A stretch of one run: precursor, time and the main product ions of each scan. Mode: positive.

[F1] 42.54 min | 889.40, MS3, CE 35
710.7309 7
734.3453 8
737.9886 7
743.6577 47
772.0082 9
775.4664 13
781.2682 66
788.3506 7
796.9505 13
813.3771 6
839.9764 10
846.4787 10
851.7448 100
874.5717 27

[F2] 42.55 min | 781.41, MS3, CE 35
672.8419 3
691.4985 2
710.7147 12
734.3970 15
737.7172 4
743.7123 100
772.0240 9

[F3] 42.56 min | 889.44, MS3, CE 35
556.2859 17
711.2420 5
734.2932 20
743.5935 45
772.3992 5
781.4643 54
797.3926 16
812.6937 5
813.6588 8
842.7983 5
846.2552 12
851.8517 100
874.6118 31
882.0193 6

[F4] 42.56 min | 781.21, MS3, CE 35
691.5007 6
710.5954 9
728.1623 2
734.2403 18
743.4998 100
772.0256 12

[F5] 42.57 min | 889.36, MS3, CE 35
691.6695 11
734.2118 14
742.1749 9
743.5568 49
781.2640 91
788.4643 8
813.4885 13
838.5831 8
845.5686 10
846.5688 21
851.5378 100
869.0358 10
872.7167 10
880.0912 18

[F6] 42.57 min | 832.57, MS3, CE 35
529.3478 15
573.7110 11
729.6671 17
775.1077 100

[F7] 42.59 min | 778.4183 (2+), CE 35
421.2205 11
573.4058 15
633.1239 10
721.0505 100
730.3679 25
761.1313 8
769.5486 16
826.5375 47
827.6105 9
939.5878 16
983.5037 10
1135.6951 40
1136.7922 14
1264.7494 11

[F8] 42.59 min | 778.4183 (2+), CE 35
421.1913 8
573.4488 11
712.1837 12
721.1558 100
730.3917 24
761.3327 11
769.5818 14
826.5372 37
827.5956 14
939.6204 12
983.4254 12
1135.7157 36
1136.8269 18
1264.8715 9

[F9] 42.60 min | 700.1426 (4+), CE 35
457.3687 9
660.4344 3
667.3998 24
743.6177 9
781.3341 100
782.0144 4
851.7294 45
889.3751 58
1954.8352 3
1961.2250 11
1977.1652 16
1986.9349 5
1988.9973 44
1991.3850 3

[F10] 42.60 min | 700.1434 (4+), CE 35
457.3052 8
660.3466 5
667.4515 24
743.6511 10
781.3425 100
791.4962 2
851.7527 35
889.4272 57

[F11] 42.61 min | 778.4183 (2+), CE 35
573.4702 14
712.6475 12
721.1660 100
722.0115 20
730.3854 27
731.4248 10
769.5103 14
826.5377 35
827.5366 20
939.5954 13
983.4877 11
1135.6791 32
1136.7917 28
1264.6860 10

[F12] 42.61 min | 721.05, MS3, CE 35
501.9425 26
523.4115 30
558.4090 25
585.8391 36
608.0002 24
623.0381 77
656.2236 49
656.9581 25
662.7210 27
671.4466 35
698.7692 59
702.8824 42
707.0190 100
711.9142 41

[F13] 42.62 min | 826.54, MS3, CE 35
393.4733 7
410.2710 20
556.3064 12
573.3682 10
666.3727 21
672.5113 7
683.4360 10
694.2845 21
711.3987 23
729.5840 100
730.5950 8
791.8652 10
808.4279 34
809.5712 25

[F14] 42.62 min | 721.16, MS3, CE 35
339.3925 14
411.1093 12
609.1161 18
623.0040 62
623.7747 10
656.8665 31
664.0023 12
671.2278 15
692.7368 16
698.8087 13
703.2316 15
707.1242 100
708.9459 9
711.8201 22

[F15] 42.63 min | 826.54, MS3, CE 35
410.2840 36
467.5366 22
556.4262 13
573.4678 15
666.5186 31
694.4260 34
711.6651 33
712.4993 11
729.5198 100
730.5714 18
791.8542 10
792.5850 16
808.7923 56
809.6303 30

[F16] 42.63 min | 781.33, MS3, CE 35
672.6166 3
710.7044 13
734.2698 14
743.5764 100
744.3163 2
771.8737 9

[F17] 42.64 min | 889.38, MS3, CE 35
484.3939 9
556.2536 8
710.7205 17
734.2278 32
743.8464 76
747.6306 11
771.7505 14
781.2425 100
794.0473 8
836.7381 8
846.4286 18
851.5487 69
874.5483 55
880.0829 9

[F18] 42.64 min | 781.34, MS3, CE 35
710.7177 8
734.3239 17
743.6891 100
766.3552 2
771.8438 4
772.4633 2

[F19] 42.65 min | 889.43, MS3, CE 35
556.4670 5
710.9587 14
734.3524 13
743.6207 50
767.0551 5
772.1083 14
781.3860 53
813.4799 9
845.8278 5
846.7142 7
847.5370 6
851.7445 100
871.5967 14
874.8178 20

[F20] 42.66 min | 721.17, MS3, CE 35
523.4737 20
558.8652 14
614.0898 16
622.0983 15
623.0474 66
656.5126 17
657.2583 17
664.7952 22
671.2844 30
677.1420 17
698.2813 15
699.0537 20
707.2155 100
712.1481 35

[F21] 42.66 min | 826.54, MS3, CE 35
301.8873 6
410.3309 28
556.5276 11
666.5552 9
676.4330 6
683.6306 6
694.4199 6
695.2468 8
711.5148 29
712.5551 8
729.5632 100
730.6129 15
808.5595 24
809.5810 28

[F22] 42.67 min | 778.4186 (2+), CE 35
421.2624 10
573.4935 18
712.2827 12
721.0916 100
730.3637 30
769.6202 16
826.5300 50
827.6868 11
939.5413 17
983.5244 9
1135.7244 47
1136.8252 17
1139.6206 11
1264.7330 12

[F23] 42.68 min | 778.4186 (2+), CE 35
421.2258 10
573.4026 12
712.5710 9
721.1751 100
730.3918 20
769.4911 14
826.5717 32
827.6114 13
939.6208 11
983.4717 10
1135.7087 32
1136.7386 17
1139.6658 8
1264.7181 9

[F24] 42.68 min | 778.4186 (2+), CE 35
421.2320 14
573.3613 20
720.9443 74
721.5963 100
730.4003 33
731.3630 13
769.5628 26
826.5585 56
827.5579 28
939.5833 20
983.3878 13
1135.7338 50
1136.7344 33
1264.8049 14

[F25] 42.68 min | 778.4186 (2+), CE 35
573.4691 13
721.4553 100
722.1567 39
730.4223 17
731.3898 17
769.5175 12
770.5198 14
826.5314 26
827.5590 32
940.6286 14
984.4953 11
1135.6692 15
1136.7410 39
1137.7029 15

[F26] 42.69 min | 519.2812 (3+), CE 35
385.3350 19
394.2015 4
413.7928 12
417.2490 3
470.2996 10
570.5091 14
617.2228 9
711.3978 4
712.2184 4
721.0112 100
730.3969 11
769.6703 7
787.3614 10
826.6699 6

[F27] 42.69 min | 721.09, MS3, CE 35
412.6036 11
563.4848 10
593.2348 25
594.0458 14
607.6887 9
613.7285 13
623.2742 28
635.9568 9
650.1107 13
656.4005 44
698.3694 16
703.0617 14
707.1232 100
712.4129 54

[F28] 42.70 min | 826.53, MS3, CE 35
382.4290 8
410.2660 43
556.6024 8
573.5411 21
666.7082 37
683.4640 12
694.6263 16
695.5516 10
711.3744 28
729.4359 100
730.6174 14
792.4896 11
808.4755 54
809.4717 30

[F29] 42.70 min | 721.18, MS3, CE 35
410.2583 17
474.2327 10
502.8585 11
537.7623 14
607.7793 10
614.8554 15
622.9142 40
656.3494 15
657.0179 16
665.0070 25
671.2690 18
699.4285 10
707.2020 100
711.9135 25

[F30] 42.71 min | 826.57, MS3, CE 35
410.3717 39
458.1384 8
573.5607 11
666.5350 19
683.6047 12
694.3526 29
695.5541 13
711.5444 39
712.8693 20
729.5239 100
730.5797 11
791.6149 11
808.5651 73
809.6519 32

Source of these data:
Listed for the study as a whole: food metagenome, blank sample
Instrument: LTQ-FT (Thermo Fisher Scientific)
Sample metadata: food: Bread; organism: food metagenome
Project: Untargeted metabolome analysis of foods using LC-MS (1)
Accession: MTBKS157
